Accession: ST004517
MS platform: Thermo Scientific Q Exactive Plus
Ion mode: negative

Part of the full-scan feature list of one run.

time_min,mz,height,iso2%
8.28,477.1047,9.2e4,-
8.29,913.5409,2.0e5,16
8.29,146.9663,5.2e5,-
8.30,231.1607,1.4e5,-
8.31,273.1714,1.3e5,-
8.32,355.1044,1.8e5,-
8.32,279.0915,1.4e5,-
8.33,329.1038,1.6e5,-
8.33,313.1124,1.2e5,-
8.33,203.1295,1.0e5,-
8.33,473.2778,9.1e4,-
8.34,245.1400,5.0e5,-
8.34,392.1001,1.2e5,-
8.36,385.1512,3.6e5,4
8.36,420.0582,1.0e5,-
8.37,575.2718,1.6e5,-
8.37,867.5325,2.5e5,12
8.39,146.9662,4.8e5,-
8.39,431.1567,2.1e5,-
8.39,960.5624,1.2e5,17
8.40,529.1362,9.5e4,-
8.42,445.1909,5.2e5,-
8.43,957.5512,1.9e5,15
8.43,285.1714,1.3e5,-
8.43,319.1920,8.2e5,2
8.43,306.1201,1.6e5,-
8.43,365.1976,1.5e5,-
8.44,417.1595,4.8e5,4
8.44,842.4590,2.8e5,13
8.44,486.2540,1.4e5,-
8.45,135.0454,7.5e5,-
8.46,146.9662,5.1e5,-
8.46,137.0246,1.9e5,-
8.46,893.5033,1.1e5,-
8.48,229.0181,2.3e5,5
8.48,535.3762,1.2e5,-
8.48,288.1282,1.1e5,-
8.50,315.1279,5.5e5,-
8.50,677.2822,1.1e5,11
8.51,357.0518,4.7e5,4
8.51,911.5615,2.4e5,15
8.51,1004.5906,9.3e4,18
8.53,112.9858,9.7e5,-
8.53,146.9662,4.4e5,-
8.53,375.1456,2.7e5,-
8.53,211.0253,1.2e5,-
8.54,349.0030,1.2e5,-
8.55,231.1243,1.6e5,-
8.55,373.1300,1.9e5,-
8.56,1001.5794,1.6e5,17
8.57,445.1910,1.4e5,-
8.57,343.2133,3.8e5,3
8.57,363.0730,1.7e5,-
8.58,246.0778,1.0e5,-
8.59,286.0762,1.3e5,-
8.59,179.0718,1.7e5,-
8.59,245.1400,1.6e5,-
8.60,399.1305,1.4e5,-
8.60,193.0511,1.3e5,-
8.61,429.1774,3.5e5,4
8.63,343.1194,1.8e5,-
8.63,955.5719,2.0e5,15
8.63,443.1753,1.2e5,-
8.65,146.9662,5.2e5,-
8.65,475.1828,4.0e5,5
8.65,423.0763,1.6e5,-
8.67,255.1145,9.7e5,-
8.67,112.9858,9.6e5,-
8.67,267.1607,5.2e5,-
8.67,343.0862,3.6e5,3
8.67,299.1044,1.0e5,-
8.68,197.0823,4.2e5,-
8.68,153.0924,1.9e5,-
8.68,241.1087,1.6e5,-
8.68,347.1619,1.2e5,-
8.68,273.1714,1.1e5,-
8.70,413.2012,1.9e5,7
8.71,288.1282,2.3e5,-
8.71,317.1152,1.8e5,-
8.72,185.1187,1.1e5,-
8.73,1045.6073,1.3e5,-
8.75,283.1193,7.6e5,2
8.75,380.1470,4.1e5,-
8.75,466.2354,2.0e5,-
8.75,155.1081,1.8e5,-
8.75,179.1081,1.2e5,-
8.76,999.6000,1.8e5,18
8.77,319.1670,1.0e5,-
8.78,605.2992,1.2e5,-
8.79,218.0827,6.0e5,-
8.79,341.1183,1.0e5,-
8.80,459.1704,4.1e5,3
8.80,229.0816,1.3e5,-
8.80,1089.6144,1.2e5,22
8.81,146.9662,5.4e5,-
8.81,352.1773,1.7e5,-
8.82,473.2036,3.3e5,4
8.83,255.1144,5.9e5,-
8.83,514.2853,1.7e5,-
8.83,443.1568,1.5e5,-
8.84,257.1301,6.4e5,-
8.85,253.0512,2.2e5,-
8.86,146.9662,5.8e5,-
8.87,1119.6615,8.9e5,20
8.87,519.2090,5.8e5,5
8.87,443.1752,2.0e5,-
8.87,1043.6274,1.5e5,19
8.89,179.0353,1.5e5,-
8.89,315.1357,1.9e5,-
8.90,359.1717,1.2e5,-
8.91,423.0760,1.2e5,-
8.91,1133.6410,1.1e5,21
8.91,197.0823,1.1e5,-
8.92,287.0566,9.7e4,-
8.93,297.0983,6.0e5,-
8.93,389.1247,2.2e5,-
8.93,343.1190,1.5e5,-
8.93,395.0082,1.7e5,-
8.93,319.1667,1.5e5,-
8.95,380.9927,2.2e5,-
8.97,1163.6886,6.7e5,21
8.98,229.1085,1.2e5,-
8.98,1087.6351,1.1e5,22
8.99,617.2627,1.2e5,-
9.00,333.1463,2.4e5,-
9.00,137.0610,9.4e4,-
9.02,517.2297,2.8e5,-
9.02,299.1869,9.3e4,-
9.03,89.0245,6.5e5,-
9.04,380.1468,5.0e5,-
9.04,501.2171,1.6e5,-
9.04,487.1828,1.3e5,-
9.04,385.1388,9.1e4,-
9.05,308.1356,1.0e5,-
9.06,563.2349,7.6e5,7
9.06,447.2062,1.1e5,-
9.08,146.9661,5.6e5,-
9.09,1131.6616,1.1e5,18
9.10,255.1143,4.5e5,-
9.12,331.1305,2.3e5,-
9.12,146.9661,6.0e5,-
9.14,487.2376,3.2e5,-
9.15,637.2887,1.0e5,9
9.16,337.0393,3.2e5,4
9.17,223.1343,2.5e5,-
9.17,429.1955,1.2e5,-
9.19,312.1246,1.1e5,-
9.19,321.0384,8.9e4,-
9.20,561.2557,2.8e5,6
9.21,159.1029,1.0e5,-
9.21,146.9661,5.7e5,-
9.21,395.2112,1.6e5,-
9.23,531.2090,1.2e5,-
9.23,607.2614,9.3e5,7
9.23,238.1089,3.7e5,-
9.23,281.1035,1.8e5,-
9.23,503.2805,1.4e5,-
9.23,624.2514,1.2e5,-
9.24,350.0129,1.0e5,-
9.25,146.9661,5.6e5,-
9.25,464.0994,1.0e5,-
9.26,445.1905,1.0e5,-
9.27,89.0245,6.8e5,-
9.27,373.1295,2.3e5,-
9.27,393.1955,1.4e5,-
9.27,431.2111,1.2e5,-
9.27,231.1604,9.8e4,-
9.30,337.1216,5.1e5,30
9.30,619.3140,5.0e5,10
9.30,415.1377,3.2e5,-
9.30,369.1321,2.1e5,-
9.30,401.0695,1.7e5,15
9.30,316.1355,1.4e5,-
9.30,317.1971,1.2e5,-
9.30,345.2286,1.2e5,-
9.30,603.2981,1.1e5,-
9.30,483.2370,1.1e5,-
9.30,84.0092,1.1e5,-
9.30,129.9759,1.3e5,-
9.30,500.2693,9.7e4,-
9.31,101.9810,9.9e4,-
9.32,671.2939,9.0e4,-
9.33,487.2375,1.4e5,-
9.33,269.1764,1.1e5,-
9.34,187.8613,1.8e5,-
9.34,214.8805,1.6e5,-
9.34,189.8584,1.1e5,-
9.35,526.2487,3.3e5,-
9.35,605.2822,2.3e5,8
9.35,237.0773,1.5e5,-
9.35,262.6209,1.3e5,-
9.37,267.1242,1.4e5,-
9.38,190.9289,4.8e5,-
9.38,146.9389,2.8e5,-
9.38,285.0408,2.1e5,-
9.39,651.2872,8.5e5,-
9.39,637.2886,1.1e5,-
9.39,668.2774,9.6e4,-
9.40,269.1398,1.3e5,-
9.40,575.2349,9.9e4,-
9.41,619.3139,5.1e5,9
9.42,146.9661,5.8e5,-
9.44,445.1906,1.6e5,-
9.45,393.1956,1.1e5,-
9.45,313.1119,1.0e5,-
9.46,193.0872,1.5e5,-
9.46,401.0879,1.3e5,-
9.46,503.3382,5.2e5,6
9.47,283.0614,4.0e5,-
9.47,543.1507,1.2e5,-
9.48,241.1083,1.8e5,-
9.48,674.2808,1.6e5,8
9.48,315.1276,1.6e5,-
9.49,611.2851,5.8e5,9
9.49,674.3195,3.1e5,-
9.49,625.2800,2.5e5,35
9.49,689.2275,2.1e5,24
9.49,291.1274,1.9e5,-
9.49,131.0714,1.2e5,-
9.50,657.2903,2.9e5,8
9.50,467.2652,1.2e5,-
9.50,421.2599,1.2e5,-
9.50,549.3443,1.1e5,-
9.50,302.1428,1.0e5,-
9.50,395.1381,9.9e4,-
9.50,649.3076,2.6e5,-
9.50,91.0037,1.9e5,-
9.52,333.1348,1.7e5,-
9.54,522.3078,1.8e5,-
9.54,272.0932,1.3e5,-
9.55,695.3136,9.3e5,9
9.55,587.2881,1.6e5,-
9.55,712.3041,9.7e4,-
9.55,619.2612,9.6e4,-
9.56,526.2489,1.2e5,-
9.56,363.0728,1.1e5,-
9.58,285.0409,1.0e5,-
9.59,146.9661,6.0e5,-
9.60,389.1247,7.1e5,3
9.61,406.1148,2.3e5,-
9.61,428.1355,1.1e5,-
9.63,289.1562,1.9e5,-
9.63,335.1620,8.8e4,-
9.63,453.2861,2.4e5,4
9.63,693.3343,1.6e5,10
9.63,499.3282,1.3e5,-
9.64,429.1955,3.3e5,4
9.65,487.2376,1.7e5,-
9.67,971.5247,1.2e5,15
9.67,508.2424,9.4e4,-
9.68,739.3400,7.7e5,9
9.68,313.1086,2.3e5,-
9.68,376.1042,1.2e5,-
9.69,536.3235,5.6e5,6
9.69,245.1397,1.9e5,-
9.69,309.1018,1.0e5,-
9.70,283.0615,5.1e5,2
9.70,301.2024,1.3e5,-
9.72,331.0464,1.5e5,-
9.72,508.3285,1.5e5,-
9.73,359.1141,2.0e5,-
9.76,289.1561,2.8e5,-
9.76,737.3605,1.4e5,-
9.76,335.1617,1.2e5,-
9.77,543.1513,9.0e4,-
9.78,149.0609,4.1e5,-
9.78,189.0924,3.2e5,-
9.78,307.0728,2.7e5,-
9.78,370.0684,1.3e5,-
9.79,713.3606,1.2e5,-
9.80,783.3887,6.5e5,12
9.80,453.2861,4.7e5,5
9.80,513.3438,1.1e5,-
9.81,539.1927,1.2e5,-
9.81,661.2884,1.2e5,-
9.81,309.1348,9.2e4,-
9.82,269.1398,5.3e5,-
9.82,499.3281,9.4e4,-
9.83,146.9661,6.3e5,-
9.83,464.3019,3.4e5,6
9.83,452.3021,1.3e5,-
9.84,281.1033,9.4e5,2
9.84,257.0799,3.5e5,-
9.84,409.0238,1.9e5,-
9.85,407.2805,2.8e5,-
9.85,295.1224,1.3e5,-
9.87,413.2007,1.2e5,-
9.87,528.2642,3.2e5,6
9.87,781.4094,1.1e5,-
9.87,456.1702,9.7e4,-
9.89,146.9661,5.6e5,-
9.89,470.2592,1.2e5,-
9.90,491.2633,1.3e5,-
9.90,486.2712,1.1e5,-
9.92,827.4163,6.6e5,11
9.92,468.2143,3.3e5,5
9.92,120.0125,2.3e5,-
9.92,359.1715,1.6e5,7
9.93,445.1904,2.0e5,-
9.93,450.2976,9.0e4,-
9.94,619.3138,2.9e5,8
9.95,249.1134,1.0e5,-
9.97,544.3396,1.9e5,-
9.98,267.1240,5.5e5,-
9.98,418.1907,1.5e5,-
9.98,825.4368,1.0e5,-
9.99,146.9660,6.0e5,-
9.99,451.2703,3.1e5,-
10.01,223.0978,4.1e5,-
10.01,415.1037,2.7e5,-
10.01,179.1079,1.9e5,-
10.01,443.1746,1.6e5,-
10.02,871.4689,5.6e5,13
10.02,411.2391,1.0e5,-
10.03,397.1692,2.2e5,-
10.03,513.3437,2.1e5,6
10.04,853.4363,1.7e5,14
10.05,146.9661,5.9e5,-
10.05,535.3757,3.6e5,7
10.06,468.2143,2.8e5,5
10.06,629.3923,2.7e5,9
10.07,177.0559,2.1e5,-
10.08,485.2219,3.5e5,-
10.08,487.2380,1.7e5,-
10.08,423.2754,6.6e5,5
10.08,869.4894,1.3e5,-
10.08,486.2710,1.1e5,-
10.09,257.1397,9.7e4,-
10.10,831.5867,1.3e5,-
10.10,429.1951,1.2e5,-
10.11,492.3329,4.2e5,-
10.11,553.2102,1.8e5,43
10.11,408.1541,1.0e5,-
10.13,915.4975,5.8e5,14
10.13,90.7326,4.5e5,-
10.13,349.1692,3.6e5,-
10.13,567.2999,2.8e5,-
10.13,505.2574,2.1e5,-
10.13,84.0091,2.0e5,-
10.13,90.7310,1.7e5,-
10.13,101.8213,1.6e5,-
10.13,84.0077,1.6e5,-
10.13,507.2050,1.5e5,-
10.13,869.5336,1.3e5,-
10.13,393.1951,1.2e5,-
10.13,97.4390,1.1e5,-
10.13,113.3228,1.1e5,-
10.13,491.2862,1.0e5,-
10.13,932.4882,1.0e5,-
10.14,492.2582,8.8e5,-
10.14,89.0244,7.9e5,-
10.14,375.2752,6.9e5,-
10.14,536.3231,3.3e5,-
10.14,90.6195,2.7e5,-
10.14,438.2706,2.6e5,-
10.14,450.2972,2.3e5,-
10.14,514.2786,1.9e5,-
10.14,543.2554,1.3e5,-
10.14,521.2737,1.2e5,-
10.14,868.5298,1.2e5,-
10.14,497.3121,1.2e5,-
10.14,552.2027,1.1e5,-
10.14,465.2385,1.1e5,34
10.14,407.5479,1.1e5,-
10.14,421.0599,1.1e5,-
10.14,565.2840,9.8e4,-
10.14,429.1223,9.5e4,-
10.14,259.1551,8.9e4,-
10.16,316.1352,1.1e5,-
10.17,313.1659,4.0e5,-
10.17,281.0883,2.8e5,-
10.17,341.1971,1.6e5,-
10.18,373.2598,2.2e5,-
10.19,179.1079,4.1e5,-
10.19,223.0977,2.2e5,-
10.19,553.3207,2.0e5,-
10.19,411.2390,1.6e5,-
10.19,509.2695,1.1e5,-
10.22,959.5080,4.4e5,17
10.24,381.2286,3.5e5,3
10.24,373.1871,1.8e5,-
10.25,427.1798,2.0e5,-
10.28,511.3281,9.5e4,-
10.29,464.3019,6.4e5,6
10.29,297.1247,1.5e5,-
10.29,253.1350,1.1e5,-
10.30,315.1356,1.5e5,-
10.30,467.2652,1.3e5,-
10.30,146.9661,6.5e5,-
10.30,1003.5362,3.6e5,18
10.30,163.0402,1.0e5,-
10.31,421.2598,1.4e5,-
10.31,429.1954,9.5e4,-
10.32,539.3232,1.2e5,-
10.33,369.2285,1.8e5,-
10.33,450.2977,1.8e5,-
10.34,498.2899,4.8e5,4
10.35,478.3178,1.4e5,-
10.35,577.1356,8.9e4,-
10.38,503.3381,2.5e5,6
